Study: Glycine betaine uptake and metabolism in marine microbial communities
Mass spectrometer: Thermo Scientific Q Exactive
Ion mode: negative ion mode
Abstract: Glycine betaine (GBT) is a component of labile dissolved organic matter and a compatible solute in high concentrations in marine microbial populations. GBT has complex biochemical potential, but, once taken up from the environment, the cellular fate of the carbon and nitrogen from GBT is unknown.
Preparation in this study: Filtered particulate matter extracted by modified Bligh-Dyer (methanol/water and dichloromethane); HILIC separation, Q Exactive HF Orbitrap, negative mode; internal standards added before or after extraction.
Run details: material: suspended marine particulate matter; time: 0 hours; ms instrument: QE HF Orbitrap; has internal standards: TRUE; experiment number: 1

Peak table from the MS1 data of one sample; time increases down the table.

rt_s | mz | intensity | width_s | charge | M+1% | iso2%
664 | 122.9663 | 8.9e4 | 11 | - | - | -
665 | 88.0391 | 2.9e5 | 10 | - | - | -
665 | 60.9572 | 2.1e5 | 4 | - | - | -
666 | 60.9664 | 9.7e5 | 8 | - | - | -
667 | 61.0165 | 1.0e6 | 8 | - | - | -
667 | 155.0583 | 7.2e5 | 18 | - | - | -
668 | 91.0580 | 4.3e5 | 15 | - | - | -
668 | 107.0239 | 1.3e5 | 12 | - | - | -
668 | 293.1760 | 1.3e5 | 8 | - | - | -
669 | 189.0771 | 2.3e5 | 21 | - | - | -
669 | 61.9985 | 2.0e5 | 5 | - | - | -
669 | 154.0612 | 1.5e5 | 15 | - | - | -
669 | 137.0346 | 1.2e5 | 11 | - | - | -
671 | 61.0098 | 1.8e5 | 8 | - | - | -
671 | 60.9740 | 1.7e5 | 13 | - | - | -
672 | 111.0551 | 2.3e5 | 38 | - | - | -
672 | 138.0661 | 2.1e5 | 28 | - | - | -
672 | 199.1698 | 1.3e5 | 11 | - | - | -
672 | 134.9595 | 1.2e5 | 11 | - | - | -
673 | 157.1224 | 3.7e5 | 42 | - | - | -
673 | 61.0367 | 1.9e5 | 5 | - | - | -
673 | 162.9591 | 1.6e5 | 48 | - | - | -
674 | 171.1382 | 1.6e5 | 17 | - | - | -
675 | 227.8368 | 2.1e5 | 8 | - | - | -
675 | 72.9918 | 1.2e5 | 11 | - | - | -
676 | 80.9155 | 1.5e5 | 9 | - | - | -
676 | 103.9977 | 1.4e5 | 18 | - | - | -
677 | 101.0343 | 9.3e4 | 7 | - | - | -
678 | 312.1299 | 2.9e5 | 9 | - | - | -
678 | 60.8694 | 7.2e5 | 13 | - | - | -
678 | 131.0451 | 1.3e5 | 6 | - | - | -
680 | 222.9145 | 1.8e5 | 26 | - | - | -
680 | 280.1037 | 1.7e5 | 6 | - | - | -
680 | 138.0186 | 1.6e5 | 31 | - | - | -
681 | 283.2642 | 4.3e5 | 121 | - | - | -
681 | 145.0608 | 3.9e5 | 10 | - | - | -
681 | 115.0389 | 2.1e5 | 45 | - | - | -
681 | 172.9759 | 1.5e5 | 27 | - | - | -
681 | 116.9332 | 1.2e5 | 19 | - | - | -
682 | 186.0777 | 1.6e5 | 5 | - | - | -
683 | 243.0985 | 2.7e5 | 11 | - | - | -
684 | 331.1147 | 4.2e5 | 10 | - | - | -
684 | 88.0027 | 1.9e5 | 90 | - | - | -
684 | 128.0342 | 1.2e5 | 9 | - | - | -
684 | 560.8761 | 1.1e5 | 15 | - | - | -
685 | 287.1248 | 1.8e5 | 6 | - | - | -
685 | 135.9440 | 1.4e5 | 5 | - | - | -
688 | 227.8336 | 2.4e5 | 105 | - | - | -
689 | 61.0098 | 1.8e5 | 8 | - | - | -
689 | 60.9774 | 1.4e5 | 14 | - | - | -
689 | 89.0231 | 1.4e5 | 21 | - | - | -
690 | 60.9566 | 3.7e5 | 50 | - | - | -
690 | 61.0028 | 3.5e5 | 9 | - | - | -
690 | 60.9793 | 3.1e5 | 44 | - | - | -
690 | 132.9832 | 2.3e5 | 39 | - | - | -
691 | 72.0078 | 1.7e5 | 40 | - | - | -
691 | 162.0663 | 1.0e5 | 6 | - | - | -
692 | 145.0509 | 5.4e5 | 6 | - | - | -
692 | 91.0289 | 4.8e5 | 6 | - | - | -
692 | 131.0347 | 4.2e5 | 6 | - | - | -
692 | 130.0399 | 3.7e5 | 5 | - | - | -
692 | 133.0509 | 2.5e5 | 5 | - | - | -
692 | 189.0771 | 1.9e5 | 8 | - | - | -
692 | 96.9588 | 1.2e5 | 6 | - | - | -
692 | 100.0028 | 1.1e5 | 8 | - | - | -
692 | 129.0546 | 7.7e4 | 10 | - | - | -
692 | 60.8694 | 7.0e5 | 7 | - | - | -
692 | 238.9482 | 1.4e5 | 9 | - | - | -
692 | 177.0773 | 1.2e5 | 8 | - | - | -
693 | 61.0269 | 3.4e5 | 26 | - | - | -
696 | 171.0055 | 7.0e5 | 11 | - | - | -
697 | 68.0129 | 4.6e5 | 5 | - | - | -
697 | 346.0557 | 1.9e5 | 16 | - | - | -
698 | 132.0556 | 9.1e5 | 10 | - | - | -
698 | 318.0959 | 8.7e5 | 10 | - | - | -
698 | 145.0509 | 5.3e5 | 7 | - | - | -
698 | 118.0398 | 3.2e5 | 4 | - | - | -
698 | 256.0954 | 2.8e5 | 9 | - | - | -
698 | 134.0349 | 2.3e5 | 9 | - | - | -
698 | 159.0666 | 1.9e5 | 7 | - | - | -
698 | 175.0610 | 1.4e5 | 13 | - | - | -
698 | 100.0392 | 9.8e4 | 18 | - | - | -
698 | 80.9155 | 9.8e4 | 6 | - | - | -
698 | 293.1760 | 8.8e4 | 19 | - | - | -
699 | 61.0055 | 2.7e5 | 13 | - | - | -
700 | 107.0432 | 2.1e5 | 7 | - | - | -
700 | 104.0341 | 1.9e5 | 8 | - | - | -
700 | 222.9145 | 1.0e5 | 6 | - | - | -
702 | 197.0214 | 2.7e5 | 10 | - | - | -
702 | 205.1591 | 2.1e5 | 119 | - | - | -
702 | 107.0238 | 1.9e5 | 20 | - | - | -
702 | 352.0446 | 1.8e5 | 12 | - | - | -
702 | 97.0395 | 1.0e5 | 10 | - | - | -
703 | 61.0029 | 3.8e5 | 47 | - | - | -
704 | 61.0174 | 6.4e5 | 12 | - | - | -
704 | 339.0363 | 2.2e5 | 8 | - | - | -
706 | 128.0341 | 6.0e5 | 15 | - | - | -
706 | 161.0447 | 2.0e5 | 30 | - | - | -
707 | 89.0231 | 9.4e4 | 10 | - | - | -
708 | 102.0548 | 5.0e5 | 15 | - | - | -
708 | 61.0047 | 2.2e5 | 14 | - | - | -
708 | 186.0251 | 2.1e5 | 10 | - | - | -
708 | 194.9961 | 2.0e5 | 11 | - | - | -
708 | 85.0282 | 1.9e5 | 35 | - | - | -
708 | 129.0910 | 1.7e5 | 41 | - | - | -
708 | 135.9440 | 1.1e5 | 9 | - | - | -
708 | 116.9332 | 9.6e4 | 15 | - | - | -
709 | 168.0269 | 3.0e5 | 16 | - | - | -
709 | 211.0371 | 3.8e5 | 11 | - | - | -
709 | 114.0184 | 2.3e5 | 7 | - | - | -
710 | 145.0508 | 7.0e5 | 4 | - | - | -
710 | 416.1445 | 6.1e5 | 10 | - | - | -
710 | 68.0129 | 3.8e5 | 9 | - | - | -
710 | 95.0238 | 2.9e5 | 5 | - | - | -
710 | 130.0399 | 2.9e5 | 10 | - | - | -
710 | 122.0347 | 2.6e5 | 5 | - | - | -
710 | 133.0508 | 2.2e5 | 8 | - | - | -
710 | 110.0347 | 2.0e5 | 7 | - | - | -
711 | 60.8694 | 8.5e5 | 31 | - | - | -
711 | 352.1458 | 5.0e5 | 14 | - | - | -
711 | 389.1255 | 2.3e5 | 9 | - | - | -
711 | 341.1089 | 2.2e5 | 15 | - | - | -
713 | 101.0343 | 1.3e5 | 8 | - | - | -
715 | 101.0232 | 1.2e5 | 18 | - | - | -
716 | 375.1310 | 2.0e5 | 13 | - | - | -
717 | 159.0666 | 2.1e5 | 20 | - | - | -
718 | 60.9823 | 7.1e5 | 9 | - | - | -
718 | 339.9041 | 2.9e5 | 36 | - | - | -
719 | 92.0493 | 1.6e5 | 33 | - | - | -
719 | 100.0028 | 1.1e5 | 9 | - | - | -
720 | 214.0480 | 4.2e5 | 14 | - | - | -
721 | 121.0507 | 4.6e5 | 6 | - | - | -
721 | 132.0290 | 4.6e5 | 13 | - | - | -
721 | 134.0349 | 2.5e5 | 20 | - | - | -
722 | 103.0024 | 9.8e4 | 13 | - | - | -
723 | 560.8754 | 2.1e5 | 13 | - | - | -
723 | 100.0392 | 1.5e5 | 6 | - | - | -
723 | 105.9347 | 1.2e5 | 6 | - | - | -
724 | 138.0186 | 1.5e5 | 15 | - | - | -
724 | 125.8990 | 9.8e4 | 7 | - | - | -
725 | 100.9843 | 3.3e5 | 52 | - | - | -
725 | 194.9051 | 1.2e5 | 7 | - | - | -
726 | 147.0288 | 3.6e5 | 19 | - | - | -
727 | 61.0367 | 2.4e5 | 28 | - | - | -
727 | 120.0370 | 9.3e4 | 7 | - | - | -
728 | 171.0151 | 6.9e5 | 12 | - | - | -
728 | 145.0131 | 2.8e5 | 10 | - | - | -
728 | 61.0051 | 2.5e5 | 28 | - | - | -
729 | 77.0533 | 2.9e5 | 9 | - | - | -
731 | 61.0164 | 8.9e5 | 8 | - | - | -
731 | 122.0466 | 2.6e5 | 9 | - | - | -
732 | 101.0232 | 1.6e5 | 24 | - | - | -
732 | 138.0186 | 1.1e5 | 14 | - | - | -
733 | 72.0078 | 1.8e5 | 29 | - | - | -
734 | 80.0104 | 2.0e5 | 48 | - | - | -
734 | 280.9055 | 9.7e4 | 5 | - | - | -
735 | 60.8694 | 7.7e5 | 7 | - | - | -
736 | 181.0134 | 1.7e5 | 9 | - | - | -
736 | 116.9333 | 1.5e5 | 25 | - | - | -
736 | 172.9760 | 1.4e5 | 11 | - | - | -
738 | 61.0268 | 3.6e5 | 34 | - | - | -
739 | 92.0241 | 7.2e5 | 9 | - | - | -
739 | 159.0667 | 6.4e5 | 11 | - | - | -
739 | 122.0347 | 4.5e5 | 10 | - | - | -
739 | 123.0552 | 4.4e5 | 14 | - | - | -
739 | 108.0191 | 3.3e5 | 11 | - | - | -
739 | 138.0661 | 3.1e5 | 12 | - | - | -
739 | 96.0555 | 2.0e5 | 22 | - | - | -
739 | 120.0555 | 9.4e5 | 8 | - | - | -
739 | 105.0446 | 9.2e5 | 7 | - | - | -
739 | 148.0506 | 8.9e5 | 11 | - | - | -
739 | 171.0667 | 8.6e5 | 10 | - | - | -
739 | 121.0508 | 8.5e5 | 10 | - | - | -
739 | 118.0399 | 7.9e5 | 10 | - | - | -
739 | 130.0399 | 7.5e5 | 10 | - | - | -
739 | 133.0508 | 6.2e5 | 10 | - | - | -
739 | 90.0085 | 5.6e5 | 7 | - | - | -
739 | 189.0774 | 4.7e5 | 8 | - | - | -
739 | 147.0666 | 4.6e5 | 16 | - | - | -
739 | 175.0617 | 4.5e5 | 11 | - | - | -
739 | 187.0618 | 4.5e5 | 10 | - | - | -
739 | 162.0663 | 4.1e5 | 12 | - | - | -
739 | 144.0556 | 3.7e5 | 12 | - | - | -
739 | 202.0728 | 3.6e5 | 10 | - | - | -
739 | 190.0728 | 3.2e5 | 13 | - | - | -
739 | 173.0459 | 2.9e5 | 13 | - | - | -
739 | 160.0506 | 2.8e5 | 11 | - | - | -
739 | 89.0132 | 2.7e5 | 9 | - | - | -
739 | 216.0885 | 2.5e5 | 12 | - | - | -
739 | 173.0823 | 2.5e5 | 12 | - | - | -
739 | 116.0242 | 2.4e5 | 9 | - | - | -
739 | 196.0622 | 2.4e5 | 8 | - | - | -
739 | 119.0239 | 2.4e5 | 8 | - | - | -
739 | 146.0349 | 2.2e5 | 16 | - | - | -
739 | 155.0354 | 2.1e5 | 8 | - | - | -
739 | 135.0553 | 2.1e5 | 5 | - | - | -
739 | 193.0715 | 2.0e5 | 15 | - | - | -
739 | 137.0345 | 1.6e5 | 7 | - | - | -
739 | 165.0773 | 1.6e5 | 9 | - | - | -
739 | 162.0775 | 1.6e5 | 8 | - | - | -
739 | 96.0079 | 1.0e5 | 5 | - | - | -
739 | 211.0733 | 1.0e5 | 8 | - | - | -
742 | 172.0620 | 3.8e5 | 12 | - | - | -
742 | 121.0395 | 2.9e5 | 7 | - | - | -
742 | 210.0779 | 2.9e5 | 9 | - | - | -
742 | 133.0395 | 2.7e5 | 8 | - | - | -
742 | 171.0055 | 2.5e5 | 16 | - | - | -
742 | 183.0668 | 2.2e5 | 12 | - | - | -
742 | 200.0935 | 2.0e5 | 8 | - | - | -
742 | 184.0620 | 2.0e5 | 12 | - | - | -
742 | 188.0571 | 1.7e5 | 11 | - | - | -
742 | 159.0302 | 1.3e5 | 8 | - | - | -
742 | 123.0188 | 1.2e5 | 6 | - | - | -
742 | 80.9155 | 1.1e5 | 12 | - | - | -
743 | 163.0616 | 9.2e5 | 10 | - | - | -
743 | 136.0505 | 8.1e5 | 11 | - | - | -
743 | 157.0510 | 8.1e5 | 10 | - | - | -
743 | 186.0778 | 6.7e5 | 12 | - | - | -
743 | 134.0349 | 5.6e5 | 11 | - | - | -
743 | 150.0662 | 5.5e5 | 5 | - | - | -
743 | 82.0285 | 4.8e5 | 5 | - | - | -
743 | 149.0458 | 3.9e5 | 18 | - | - | -
743 | 124.0505 | 3.8e5 | 15 | - | - | -
743 | 110.0347 | 3.8e5 | 13 | - | - | -
743 | 177.0773 | 3.3e5 | 13 | - | - | -
743 | 107.0238 | 3.1e5 | 15 | - | - | -
743 | 65.9972 | 2.7e5 | 11 | - | - | -
743 | 152.0455 | 2.5e5 | 11 | - | - | -
743 | 125.0344 | 2.3e5 | 21 | - | - | -
743 | 93.0081 | 2.2e5 | 21 | - | - | -
743 | 134.0713 | 1.9e5 | 20 | - | - | -
744 | 133.0131 | 1.2e5 | 5 | - | - | -
745 | 237.1239 | 1.1e5 | 10 | - | - | -
746 | 102.0548 | 1.1e5 | 12 | - | - | -
748 | 60.9824 | 8.1e5 | 7 | - | - | -
748 | 121.0283 | 6.0e5 | 12 | - | - | -
748 | 227.8338 | 2.4e5 | 23 | - | - | -
748 | 222.9145 | 1.6e5 | 17 | - | - | -
748 | 100.0392 | 1.4e5 | 20 | - | - | -
749 | 99.0187 | 3.7e5 | 12 | - | - | -
749 | 97.0395 | 2.3e5 | 53 | - | - | -
749 | 63.9994 | 1.5e5 | 34 | - | - | -
749 | 96.0078 | 1.3e5 | 7 | - | - | -
750 | 76.9901 | 2.5e5 | 61 | - | - | -
750 | 101.0343 | 1.3e5 | 9 | - | - | -
751 | 68.0129 | 9.1e5 | 7 | - | - | -
751 | 92.0241 | 8.1e5 | 7 | - | - | -
751 | 122.0347 | 4.5e5 | 7 | - | - | -
751 | 95.0238 | 4.3e5 | 4 | - | - | -
751 | 108.0191 | 3.2e5 | 6 | - | - | -
751 | 137.0345 | 2.0e5 | 5 | - | - | -
751 | 111.0188 | 1.6e5 | 9 | - | - | -
751 | 161.0457 | 1.5e5 | 7 | - | - | -
751 | 138.0186 | 1.3e5 | 14 | - | - | -
751 | 113.0344 | 1.1e5 | 9 | - | - | -
752 | 214.9333 | 9.3e4 | 7 | - | - | -
753 | 61.0270 | 2.9e5 | 14 | - | - | -
754 | 238.9483 | 2.0e5 | 35 | - | - | -
755 | 60.8694 | 7.0e5 | 4 | - | - | -
755 | 246.9297 | 2.1e5 | 27 | - | - | -
755 | 135.9440 | 1.5e5 | 18 | - | - | -
755 | 188.9536 | 1.4e5 | 27 | - | - | -
755 | 105.9347 | 1.1e5 | 21 | - | - | -
756 | 157.0112 | 1.3e5 | 10 | - | - | -
757 | 162.9591 | 1.4e5 | 9 | - | - | -
758 | 61.0166 | 8.9e5 | 15 | - | - | -
758 | 61.0367 | 1.9e5 | 12 | - | - | -
758 | 129.0910 | 1.4e5 | 41 | - | - | -
759 | 115.0024 | 1.5e5 | 28 | - | - | -
760 | 103.0024 | 4.5e5 | 15 | - | - | -
760 | 92.0493 | 2.0e5 | 16 | - | - | -
760 | 85.0283 | 1.9e5 | 24 | - | - | -
760 | 100.0391 | 1.3e5 | 7 | - | - | -
762 | 110.0347 | 2.5e5 | 4 | - | - | -
762 | 177.0773 | 2.2e5 | 5 | - | - | -
762 | 95.9789 | 1.5e5 | 19 | - | - | -
763 | 105.0445 | 4.8e5 | 5 | - | - | -
763 | 133.0508 | 4.4e5 | 5 | - | - | -
763 | 61.0271 | 3.3e5 | 10 | - | - | -
763 | 416.1447 | 2.2e5 | 11 | - | - | -
764 | 352.1459 | 4.3e5 | 11 | - | - | -
764 | 61.0037 | 2.6e5 | 35 | - | - | -
765 | 375.1310 | 3.0e5 | 11 | - | - | -
765 | 61.0268 | 3.0e5 | 6 | - | - | -
765 | 116.9333 | 1.3e5 | 9 | - | - | -
767 | 115.0388 | 1.1e5 | 7 | - | - | -
768 | 171.1382 | 1.6e5 | 9 | - | - | -
769 | 227.8318 | 2.2e5 | 9 | - | - | -
769 | 96.0554 | 1.6e5 | 9 | - | - | -
769 | 133.0589 | 1.3e5 | 5 | - | - | -
771 | 214.0803 | 1.8e5 | 54 | - | - | -
771 | 164.0820 | 8.9e4 | 9 | - | - | -
772 | 110.0347 | 3.4e5 | 23 | - | - | -
772 | 66.0085 | 2.4e5 | 7 | - | - | -
772 | 96.9761 | 1.1e5 | 9 | - | - | -
773 | 138.0186 | 1.6e5 | 20 | - | - | -
773 | 162.9591 | 9.8e4 | 7 | - | - | -
774 | 61.0165 | 1.0e6 | 7 | - | - | -
774 | 189.0774 | 3.7e5 | 11 | - | - | -
774 | 177.0773 | 3.3e5 | 14 | - | - | -
774 | 198.0778 | 3.3e5 | 22 | - | - | -
774 | 202.0728 | 3.0e5 | 6 | - | - | -
774 | 138.0661 | 2.5e5 | 9 | - | - | -
774 | 93.0081 | 2.3e5 | 11 | - | - | -
774 | 173.0822 | 2.0e5 | 8 | - | - | -
774 | 133.0396 | 1.9e5 | 14 | - | - | -
774 | 256.9110 | 1.2e5 | 9 | - | - | -
775 | 163.0615 | 6.9e5 | 16 | - | - | -
776 | 131.0351 | 1.0e6 | 5 | - | - | -
776 | 130.0399 | 9.4e5 | 5 | - | - | -
776 | 105.0445 | 8.4e5 | 10 | - | - | -
776 | 171.0667 | 7.8e5 | 10 | - | - | -
776 | 118.0398 | 7.5e5 | 6 | - | - | -
776 | 134.0348 | 7.0e5 | 17 | - | - | -
776 | 121.0507 | 6.9e5 | 10 | - | - | -
776 | 157.0509 | 6.5e5 | 5 | - | - | -
776 | 136.0504 | 6.0e5 | 17 | - | - | -
776 | 90.0085 | 5.5e5 | 13 | - | - | -
776 | 186.0778 | 5.5e5 | 8 | - | - | -
776 | 147.0666 | 4.9e5 | 7 | - | - | -
776 | 175.0616 | 4.7e5 | 6 | - | - | -
776 | 144.0556 | 3.1e5 | 12 | - | - | -
776 | 149.0458 | 2.9e5 | 10 | - | - | -
776 | 121.0395 | 2.8e5 | 10 | - | - | -
776 | 210.0780 | 2.8e5 | 8 | - | - | -
776 | 146.0713 | 2.7e5 | 9 | - | - | -
776 | 190.0726 | 2.7e5 | 9 | - | - | -
776 | 216.0886 | 2.6e5 | 10 | - | - | -
776 | 160.0506 | 2.3e5 | 10 | - | - | -
776 | 173.0458 | 2.0e5 | 14 | - | - | -
776 | 225.0891 | 1.9e5 | 12 | - | - | -
776 | 146.0348 | 1.9e5 | 13 | - | - | -
776 | 161.0457 | 1.8e5 | 11 | - | - | -
776 | 125.0344 | 1.7e5 | 14 | - | - | -
776 | 158.0461 | 1.6e5 | 10 | - | - | -
776 | 166.0612 | 1.3e5 | 9 | - | - | -
776 | 164.0454 | 1.2e5 | 9 | - | - | -
776 | 102.0547 | 1.1e5 | 6 | - | - | -
778 | 92.0241 | 6.1e5 | 16 | - | - | -
778 | 68.0129 | 6.1e5 | 8 | - | - | -
778 | 82.0285 | 4.7e5 | 24 | - | - | -
778 | 124.0505 | 3.1e5 | 11 | - | - | -
778 | 108.0191 | 2.3e5 | 13 | - | - | -
778 | 88.0027 | 1.6e5 | 30 | - | - | -
778 | 72.9918 | 1.6e5 | 9 | - | - | -
778 | 100.0392 | 1.1e5 | 9 | - | - | -
779 | 135.0664 | 8.5e4 | 11 | - | - | -
780 | 156.9421 | 2.7e5 | 45 | - | - | -
780 | 200.9856 | 1.6e5 | 12 | - | - | -
781 | 61.9982 | 2.5e5 | 8 | - | - | -
781 | 60.9736 | 2.2e5 | 11 | - | - | -
781 | 103.9977 | 1.8e5 | 37 | - | - | -
782 | 72.0078 | 1.6e5 | 27 | - | - | -
782 | 157.0114 | 1.2e5 | 5 | - | - | -
783 | 85.0283 | 1.3e5 | 7 | - | - | -
783 | 128.0341 | 8.9e4 | 8 | - | - | -
784 | 206.9518 | 1.2e5 | 5 | - | - | -
785 | 238.9483 | 2.1e5 | 39 | - | - | -
785 | 101.0232 | 1.2e5 | 21 | - | - | -
786 | 138.0661 | 1.5e5 | 4 | - | - | -
786 | 280.9054 | 1.5e5 | 60 | - | - | -
786 | 199.1697 | 1.5e5 | 7 | - | - | -
787 | 140.9645 | 3.0e5 | 68 | - | - | -
787 | 124.0504 | 2.1e5 | 6 | - | - | -
787 | 222.9144 | 1.4e5 | 7 | - | - | -
787 | 256.9107 | 1.2e5 | 8 | - | - | -
788 | 227.8350 | 2.1e5 | 20 | - | - | -
788 | 188.9536 | 1.4e5 | 28 | - | - | -
789 | 131.0351 | 8.1e5 | 5 | - | - | -
789 | 118.0399 | 6.9e5 | 5 | - | - | -
789 | 130.0399 | 6.8e5 | 4 | - | - | -
789 | 157.0510 | 6.0e5 | 7 | - | - | -
789 | 175.0617 | 4.0e5 | 6 | - | - | -
789 | 180.9572 | 3.8e5 | 38 | - | - | -
789 | 210.0588 | 2.5e5 | 73 | - | - | -
789 | 135.9440 | 1.5e5 | 22 | - | - | -
789 | 171.1381 | 1.5e5 | 11 | - | - | -
789 | 116.9333 | 1.2e5 | 9 | - | - | -
790 | 100.0391 | 9.8e4 | 5 | - | - | -
791 | 171.9904 | 5.3e5 | 9 | - | - | -
792 | 148.9608 | 2.5e5 | 52 | - | - | -
793 | 61.0167 | 9.5e5 | 11 | - | - | -
793 | 246.9296 | 2.0e5 | 38 | - | - | -
793 | 162.9592 | 1.2e5 | 8 | - | - | -
794 | 60.8694 | 5.7e5 | 9 | - | - | -
794 | 61.0268 | 3.1e5 | 29 | - | - | -
794 | 213.0729 | 1.5e5 | 7 | - | - | -
794 | 61.9981 | 2.8e5 | 10 | - | - | -
794 | 105.9346 | 1.2e5 | 9 | - | - | -
795 | 132.9832 | 3.3e5 | 32 | - | - | -
795 | 114.9350 | 2.2e5 | 95 | - | - | -
795 | 101.0232 | 1.4e5 | 7 | - | - | -
797 | 312.9017 | 9.5e4 | 7 | - | - | -
798 | 75.9933 | 2.4e5 | 58 | - | - | -
798 | 92.0493 | 1.9e5 | 50 | - | - | -
798 | 256.9108 | 1.7e5 | 7 | - | - | -
799 | 60.8694 | 7.3e5 | 15 | - | - | -
799 | 227.8326 | 2.2e5 | 37 | - | - | -
800 | 172.9759 | 2.4e5 | 16 | - | - | -
801 | 163.0615 | 9.5e5 | 4 | - | - | -
